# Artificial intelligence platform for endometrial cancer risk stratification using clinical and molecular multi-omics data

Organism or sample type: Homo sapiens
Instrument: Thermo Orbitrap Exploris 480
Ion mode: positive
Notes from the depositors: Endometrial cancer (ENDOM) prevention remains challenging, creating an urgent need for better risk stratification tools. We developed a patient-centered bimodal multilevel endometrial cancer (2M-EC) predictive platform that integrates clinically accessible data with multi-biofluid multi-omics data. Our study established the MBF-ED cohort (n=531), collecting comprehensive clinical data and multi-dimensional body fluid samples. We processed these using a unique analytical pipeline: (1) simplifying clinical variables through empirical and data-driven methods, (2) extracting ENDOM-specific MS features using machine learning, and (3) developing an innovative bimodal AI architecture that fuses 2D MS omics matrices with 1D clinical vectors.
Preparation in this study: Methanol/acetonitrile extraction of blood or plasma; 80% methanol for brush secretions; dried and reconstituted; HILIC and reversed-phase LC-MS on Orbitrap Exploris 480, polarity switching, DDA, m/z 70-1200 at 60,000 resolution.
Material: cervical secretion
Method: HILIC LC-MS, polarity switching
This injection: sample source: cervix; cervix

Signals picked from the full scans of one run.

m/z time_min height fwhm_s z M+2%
384.133 1.34 3.4e5 9 - -
747.534 1.35 2.7e6 14 2 -
97.040 1.35 2.3e6 18 - -
183.076 1.35 9.6e5 6 - -
217.046 1.35 8.9e5 17 - -
850.666 1.35 8.8e5 14 - -
798.540 1.35 5.3e5 7 - -
89.060 1.35 4.9e5 9 - -
122.071 1.35 4.3e5 19 - -
415.299 1.35 3.9e5 6 - -
106.040 1.35 3.8e5 7 - -
115.050 1.35 3.8e5 9 - -
206.048 1.35 3.7e5 9 - -
490.459 1.36 2.2e6 4 1 -
165.066 1.36 1.2e6 6 - -
396.295 1.36 8.9e5 14 - -
272.132 1.36 7.8e5 11 - -
503.306 1.36 7.6e5 25 - -
468.368 1.36 7.3e5 8 - -
844.621 1.36 4.7e5 11 - -
344.241 1.36 3.9e5 5 - -
608.098 1.36 3.8e5 7 - -
796.525 1.36 3.6e5 8 - -
848.651 1.37 1.4e6 12 - -
421.273 1.37 1.1e6 18 - -
444.298 1.37 6.9e5 3 - -
245.733 1.37 5.3e5 3 - -
800.557 1.37 3.8e5 4 - -
221.113 1.37 3.8e5 11 - -
842.601 1.37 3.5e5 13 - -
790.574 1.38 3.2e6 10 1 -
286.311 1.38 1.1e6 8 - -
604.354 1.38 9.5e5 21 - -
583.076 1.38 7.0e5 11 3 -
532.351 1.38 5.3e5 8 2 -
686.442 1.38 4.5e5 7 - -
367.284 1.38 3.9e5 13 - -
607.095 1.39 1.7e6 5 3 -
521.336 1.39 1.1e6 14 1 -
326.378 1.39 7.1e5 4 - -
296.295 1.39 6.9e5 17 - -
734.520 1.39 5.2e5 15 - -
396.420 1.40 2.6e6 5 1 -
162.095 1.40 1.5e6 11 - -
192.087 1.40 7.9e5 13 - -
779.576 1.40 5.5e5 13 - -
300.093 1.40 4.5e5 10 - -
619.490 1.40 3.2e5 6 - -
180.069 1.41 5.9e5 13 - -
310.201 1.41 4.6e5 10 - -
865.596 1.41 4.5e5 9 2 -
534.343 1.41 3.8e5 13 - -
136.062 1.42 4.0e6 29 - -
363.154 1.42 2.8e6 18 1 -
769.547 1.42 2.4e6 16 - -
151.061 1.42 1.9e6 10 - -
433.283 1.42 1.3e6 13 - -
264.269 1.42 1.1e6 16 - -
734.019 1.42 9.6e5 13 - -
788.608 1.42 7.1e5 13 - -
849.655 1.42 6.6e5 14 - -
554.287 1.42 5.0e5 10 - -
434.397 1.42 4.4e5 7 - -
142.086 1.42 4.4e5 15 - -
548.364 1.42 4.2e5 10 - -
859.603 1.42 3.4e5 7 - -
818.605 1.44 3.3e6 15 1 -
774.542 1.44 2.0e6 12 1 -
252.269 1.44 1.8e6 14 1 -
453.209 1.44 1.8e6 8 - -
269.267 1.44 1.3e6 12 - -
437.236 1.44 1.0e6 7 - -
272.295 1.44 9.8e5 13 - -
388.394 1.44 7.0e5 4 - -
525.288 1.44 6.6e5 10 - -
856.581 1.44 6.3e5 15 1 -
460.311 1.44 6.1e5 11 - -
250.253 1.44 5.4e5 21 - -
429.376 1.44 5.4e5 16 - -
183.113 1.44 4.6e5 12 - -
80.050 1.44 4.4e5 18 - -
305.280 1.44 4.2e5 4 - -
404.225 1.44 4.2e5 7 - -
686.945 1.44 4.2e5 5 - -
628.537 1.44 3.5e5 4 - -
104.071 1.44 3.3e5 3 - -
820.621 1.45 3.1e6 15 1 -
110.071 1.45 2.5e6 27 - -
822.636 1.45 2.3e6 13 1 -
833.588 1.45 2.2e6 12 - -
776.558 1.45 2.2e6 10 1 -
901.625 1.45 1.1e6 7 2 -
318.161 1.45 1.1e6 18 - -
143.081 1.45 6.8e5 13 - -
270.316 1.45 4.9e5 7 - -
592.388 1.45 4.6e5 4 - -
85.175 1.45 3.7e5 9 - -
804.533 1.45 3.4e5 5 - -
339.257 1.45 3.1e5 7 - -
298.274 1.46 2.0e6 25 - -
772.524 1.46 8.9e5 10 1 -
262.238 1.46 7.9e5 11 - -
788.556 1.46 6.6e5 9 1 -
764.558 1.46 6.4e5 9 - -
360.199 1.46 6.0e5 14 - -
170.118 1.46 3.9e5 7 - -
237.196 1.46 3.7e5 9 - -
770.048 1.47 2.0e6 15 1 -
770.509 1.47 6.6e5 8 - -
96.045 1.47 4.1e5 8 - -
293.208 1.47 4.0e5 12 - -
733.517 1.48 1.4e6 15 - -
286.274 1.48 1.1e6 12 - -
378.215 1.48 1.1e6 8 - -
385.317 1.48 9.6e5 15 - -
254.212 1.48 7.3e5 11 - -
95.086 1.48 4.5e5 21 - -
862.631 1.48 4.4e5 9 - -
168.113 1.48 3.3e5 8 - -
750.542 1.49 4.3e6 10 1 -
338.253 1.49 2.0e6 17 - -
497.235 1.49 1.6e6 11 1 -
831.572 1.49 1.5e6 11 - -
360.362 1.49 1.0e6 4 - -
838.627 1.49 9.0e5 10 - -
316.173 1.49 7.3e5 11 - -
817.591 1.49 6.2e5 9 - -
282.120 1.50 2.3e6 13 - -
770.550 1.50 1.5e6 16 - -
772.619 1.50 7.9e5 7 - -
114.066 1.50 6.6e5 23 - -
454.352 1.50 5.3e5 5 - -
565.283 1.50 3.4e5 7 - -
131.118 1.50 3.1e5 4 - -
504.337 1.51 5.6e5 9 - -
788.499 1.51 4.1e5 7 - -
169.061 1.51 3.6e5 12 - -
778.046 1.51 3.2e5 4 - -
792.591 1.52 4.0e6 21 1 -
830.568 1.52 2.7e6 17 - -
322.249 1.52 2.4e6 17 1 -
428.373 1.52 1.7e6 21 - -
75.100 1.52 1.3e6 27 - -
816.588 1.52 1.2e6 11 - -
753.561 1.52 1.1e6 11 - -
82.053 1.52 1.1e6 26 - -
786.484 1.52 7.8e5 8 - -
338.217 1.52 7.4e5 15 - -
607.508 1.52 6.7e5 8 - -
88.290 1.52 6.6e5 9 - -
288.188 1.52 5.9e5 9 - -
385.273 1.52 5.6e5 6 - -
399.439 1.52 5.4e5 4 - -
365.264 1.52 5.2e5 9 - -
820.524 1.52 4.0e5 9 - -
90.179 1.52 3.4e5 5 - -
208.118 1.52 3.2e5 7 - -
756.032 1.54 1.1e6 7 - -
565.362 1.54 9.2e5 18 - -
629.313 1.54 8.2e5 4 - -
317.209 1.54 6.4e5 13 - -
849.559 1.54 5.1e5 4 - -
135.044 1.54 4.5e5 19 - -
247.115 1.54 4.3e5 8 - -
126.066 1.54 3.7e5 11 - -
692.406 1.55 6.7e5 7 - -
242.284 1.56 2.3e6 10 - -
272.259 1.56 9.1e5 10 - -
648.380 1.56 8.5e5 16 - -
583.509 1.56 8.1e5 5 - -
240.269 1.56 7.8e5 5 - -
90.067 1.56 7.1e5 7 - -
923.638 1.56 6.7e5 3 - -
180.175 1.56 6.1e5 6 - -
398.435 1.57 1.8e6 7 - -
844.525 1.57 1.6e6 6 - -
837.618 1.57 1.5e6 11 - -
530.287 1.57 1.2e6 13 - -
846.539 1.57 1.1e6 7 - -
89.619 1.57 1.0e6 5 - -
198.185 1.57 9.5e5 6 - -
813.615 1.57 9.5e5 7 - -
382.244 1.57 8.7e5 11 - -
585.288 1.57 8.2e5 12 - -
609.388 1.57 7.8e5 7 - -
364.260 1.57 7.1e5 7 - -
89.843 1.57 6.3e5 7 - -
459.280 1.58 1.1e6 10 - -
652.410 1.59 1.4e6 4 - -
541.262 1.59 1.2e6 12 - -
159.113 1.59 1.0e6 9 - -
791.559 1.60 2.0e6 7 2 -
458.472 1.62 4.5e6 11 - -
752.557 1.63 2.7e6 17 - -
76.074 1.63 2.5e6 5 - -
134.094 1.63 2.1e6 6 - -
670.589 1.65 4.5e6 3 - -
134.097 1.65 3.7e6 5 - -
92.056 1.65 2.7e6 5 - -
828.551 1.65 1.8e6 15 - -
214.253 1.68 4.5e6 13 - -
290.285 1.68 2.5e6 3 - -
302.284 1.68 1.6e6 3 - -
820.525 1.69 3.1e6 13 - -
725.530 1.69 2.1e6 5 - -
453.369 1.70 8.1e5 3 - -
824.651 1.70 7.8e5 9 - -
831.570 1.70 7.1e5 5 - -
86.953 1.71 2.6e6 12 - -
81.045 1.71 2.5e6 18 - -
798.636 1.71 2.2e6 9 1 -
791.561 1.71 1.9e6 7 2 -
87.064 1.71 1.4e6 10 - -
459.475 1.71 1.4e6 7 - -
503.306 1.71 1.2e6 9 - -
298.097 1.71 1.1e6 13 - -
627.534 1.71 9.5e5 15 1 -
767.578 1.71 9.3e5 5 - -
692.406 1.71 8.1e5 17 - -
796.582 1.71 7.6e5 7 - -
128.082 1.71 7.5e5 15 - -
173.071 1.71 7.5e5 13 - -
846.539 1.71 7.1e5 9 - -
429.377 1.71 7.0e5 17 - -
534.052 1.71 6.0e5 8 - -
90.067 1.71 5.0e5 8 - -
247.094 1.71 4.8e5 10 - -
459.280 1.71 4.6e5 4 - -
266.284 1.71 3.8e5 7 - -
322.249 1.72 3.2e6 13 - -
821.528 1.72 1.4e6 13 - -
604.354 1.72 1.2e6 6 - -
169.134 1.72 1.2e6 14 - -
378.215 1.72 8.3e5 9 - -
727.546 1.72 8.1e5 11 - -
218.092 1.72 7.3e5 9 - -
755.534 1.72 5.9e5 11 2 -
290.269 1.72 5.6e5 7 - -
621.770 1.72 5.6e5 7 3 -
89.843 1.72 4.6e5 8 - -
722.512 1.72 4.5e5 6 - -
169.061 1.72 4.1e5 12 - -
146.060 1.72 4.1e5 5 - -
317.056 1.72 4.0e5 13 - -
276.269 1.73 3.0e6 4 1 -
244.264 1.73 2.5e6 15 - -
797.625 1.73 1.8e6 12 - -
777.545 1.73 8.9e5 11 2 -
649.518 1.73 4.1e5 7 - -
629.314 1.73 3.7e5 3 - -
109.059 1.73 3.2e5 8 - -
385.317 1.74 1.0e6 14 - -
530.287 1.74 8.4e5 15 - -
112.896 1.74 7.2e5 3 - -
815.631 1.74 7.0e5 9 - -
279.093 1.74 4.1e5 7 - -
742.574 1.76 4.1e6 13 1 -
284.331 1.76 2.8e6 5 1 -
382.473 1.76 6.5e5 4 - -
416.402 1.76 6.0e5 8 - -
130.159 1.76 5.7e5 13 - -
385.450 1.76 4.6e5 7 - -
180.175 1.77 1.5e6 9 - -
813.572 1.77 1.4e6 15 2 -
244.191 1.77 1.2e6 15 - -
307.223 1.77 1.2e6 13 - -
112.051 1.77 7.1e5 13 - -
728.556 1.77 6.5e5 11 - -
246.243 1.77 5.1e5 8 - -
283.176 1.77 4.7e5 7 - -
612.760 1.77 4.6e5 5 - -
649.383 1.77 4.5e5 7 - -
113.046 1.77 4.4e5 14 - -
184.108 1.77 3.2e5 6 - -
97.040 1.78 1.7e6 23 - -
302.306 1.78 1.5e6 7 - -
227.184 1.78 1.5e6 10 - -
160.097 1.78 1.2e6 10 - -
97.076 1.78 9.7e5 17 - -
766.537 1.78 9.2e5 14 1 -
612.426 1.78 8.9e5 7 - -
227.176 1.78 8.1e5 13 - -
284.295 1.78 6.5e5 9 - -
245.267 1.78 4.7e5 4 - -
163.148 1.78 4.6e5 9 - -
200.237 1.79 1.0e6 8 - -
548.727 1.79 8.9e5 9 - -
323.252 1.79 6.6e5 11 - -
332.208 1.79 6.4e5 9 - -
625.518 1.79 6.1e5 12 - -
90.055 1.79 3.9e5 5 - -
232.133 1.79 3.5e5 3 - -
490.459 1.80 1.7e6 14 - -
279.232 1.80 5.0e5 13 - -
340.245 1.80 4.9e5 6 - -
522.337 1.80 3.9e5 5 - -
102.055 1.80 3.8e5 9 - -
624.506 1.80 3.7e5 7 - -
125.071 1.81 8.1e5 14 - -
154.086 1.81 7.6e5 10 - -
277.216 1.81 5.6e5 7 - -
508.303 1.81 5.1e5 10 - -
764.559 1.81 4.7e5 7 - -
123.055 1.81 4.1e5 9 - -
740.559 1.81 3.4e5 4 - -
726.542 1.82 1.8e6 15 - -
764.522 1.82 1.6e6 12 - -
768.551 1.82 1.3e6 16 - -
823.543 1.82 1.2e6 13 - -
825.558 1.82 1.0e6 11 - -
87.512 1.82 7.2e5 11 - -
575.368 1.82 5.9e5 13 - -
209.165 1.82 5.8e5 9 - -
848.555 1.82 5.6e5 5 - -
85.623 1.82 4.9e5 11 - -
85.735 1.82 3.3e5 5 - -
576.376 1.83 5.6e5 10 - -
136.940 1.83 4.9e5 3 - -
773.585 1.83 4.2e5 3 - -
127.086 1.83 4.1e5 5 - -
126.066 1.83 3.4e5 7 - -
539.049 1.84 5.1e5 6 - -
114.091 1.84 4.3e5 11 - -
80.050 1.84 3.4e5 6 - -
396.420 1.86 2.7e6 11 - -
637.114 1.86 8.4e5 9 - -
623.503 1.86 8.2e5 13 - -
294.243 1.86 4.9e5 13 - -
147.055 1.86 4.5e5 9 - -
138.091 1.86 3.9e5 7 - -
129.102 1.87 1.1e6 14 - -
149.071 1.87 5.9e5 3 - -
127.050 1.87 4.7e5 9 - -
118.086 1.87 3.4e5 11 - -
208.118 1.88 1.5e6 11 - -
100.076 1.88 7.4e5 15 - -
491.462 1.88 6.0e5 12 - -
150.077 1.88 5.7e5 7 - -
85.076 1.88 5.2e5 13 - -
195.123 1.88 4.1e5 11 - -
822.540 1.89 2.7e6 12 - -
87.177 1.89 2.2e6 14 - -
231.251 1.89 1.6e6 12 - -
87.288 1.89 1.1e6 12 - -
563.068 1.89 1.1e6 5 - -
653.415 1.89 1.0e6 10 - -
288.253 1.89 8.7e5 15 - -
130.065 1.89 6.5e5 12 - -
388.393 1.89 6.0e5 8 - -
113.071 1.89 5.4e5 11 - -
599.503 1.89 5.0e5 9 - -
87.401 1.90 1.3e6 14 - -
76.075 1.91 1.5e6 8 - -
799.556 1.91 1.0e6 8 - -
428.374 1.92 2.3e6 24 - -
824.554 1.92 1.8e6 13 - -
172.153 1.92 1.0e6 8 - -
122.081 1.92 6.0e5 14 - -
836.087 1.93 1.1e6 5 - -
74.060 1.93 7.6e5 16 - -
771.569 1.93 6.8e5 9 - -
652.411 1.97 2.7e6 27 - -
398.436 1.97 1.9e6 10 - -
772.583 1.97 1.7e6 11 - -
563.404 1.97 1.2e6 8 - -
547.333 1.97 1.1e6 7 - -
696.437 1.98 1.6e6 14 - -
648.380 1.98 1.1e6 15 - -
76.076 1.99 3.1e6 5 - -
208.170 2.00 1.9e6 22 - -
198.185 2.01 2.8e6 8 - -
76.326 2.01 1.1e6 5 - -
745.593 2.02 3.6e6 11 1 -
305.322 2.03 4.0e6 7 - -
333.334 2.03 3.9e6 15 - -
304.342 2.03 3.9e6 8 - -
244.191 2.03 1.4e6 3 - -
84.286 2.07 2.3e6 18 - -
1061.861 2.08 2.9e6 11 - -
757.557 2.08 2.9e6 18 - -
667.614 2.08 2.3e6 4 - -
304.026 2.09 2.3e6 6 - -
76.326 2.09 1.9e6 5 - -
695.608 2.10 3.7e6 9 1 -
608.385 2.11 4.5e6 27 - -
134.097 2.11 3.6e6 13 - -
1062.864 2.11 3.0e6 10 - -
86.060 2.11 1.6e6 8 - -
92.056 2.13 3.1e6 11 - -
134.094 2.13 2.3e6 5 - -
76.074 2.13 1.9e6 13 - -
304.355 2.14 3.7e6 3 - -
76.076 2.15 4.2e6 4 - -
290.285 2.16 2.4e6 14 - -
645.568 2.19 3.1e6 16 - -
796.525 2.19 2.2e6 21 - -
276.269 2.20 3.0e6 10 - -
421.273 2.20 1.3e6 9 - -
428.374 2.21 1.7e6 12 - -
244.264 2.21 1.5e6 11 - -
